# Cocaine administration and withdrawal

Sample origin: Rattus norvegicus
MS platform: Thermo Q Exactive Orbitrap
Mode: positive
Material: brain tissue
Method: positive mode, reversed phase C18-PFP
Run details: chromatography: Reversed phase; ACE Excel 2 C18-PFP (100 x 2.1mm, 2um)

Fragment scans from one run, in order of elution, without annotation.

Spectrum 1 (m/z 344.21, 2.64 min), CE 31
327.17 / 100

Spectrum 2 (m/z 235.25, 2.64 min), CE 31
86.10 / 100
87.18 / 4

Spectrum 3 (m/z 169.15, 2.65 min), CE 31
151.12 / 100
150.16 / 39

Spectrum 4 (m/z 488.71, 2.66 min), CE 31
276.13 / 100
479.88 / 54
259.08 / 42
165.16 / 16
242.10 / 11
277.12 / 11
440.78 / 6
475.50 / 6
260.13 / 6
449.21 / 6
447.34 / 5
454.18 / 4
419.65 / 4

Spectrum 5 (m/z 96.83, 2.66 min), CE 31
69.15 / 100
79.08 / 22
55.39 / 20
82.01 / 6
68.12 / 5

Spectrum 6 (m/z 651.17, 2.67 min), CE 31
559.38 / 100
276.10 / 26
639.42 / 19
553.34 / 13
259.21 / 8
605.29 / 6
536.05 / 5

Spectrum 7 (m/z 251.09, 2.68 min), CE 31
176.09 / 100

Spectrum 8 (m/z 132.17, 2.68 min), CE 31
86.15 / 100

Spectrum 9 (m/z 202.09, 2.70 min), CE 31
156.03 / 100
155.08 / 26
184.98 / 9
157.04 / 5

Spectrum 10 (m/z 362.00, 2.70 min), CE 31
344.10 / 100

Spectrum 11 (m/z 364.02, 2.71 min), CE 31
346.12 / 100
345.10 / 51

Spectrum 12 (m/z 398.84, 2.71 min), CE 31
352.14 / 100
354.18 / 73
380.10 / 59
381.14 / 44
308.36 / 35
353.16 / 33
343.19 / 31
339.22 / 27
199.98 / 24
366.34 / 24
298.97 / 22
307.32 / 22
355.21 / 20
344.53 / 18
328.03 / 16
301.14 / 16
242.13 / 16
382.24 / 15
263.53 / 13
199.30 / 13
250.89 / 12
314.97 / 12
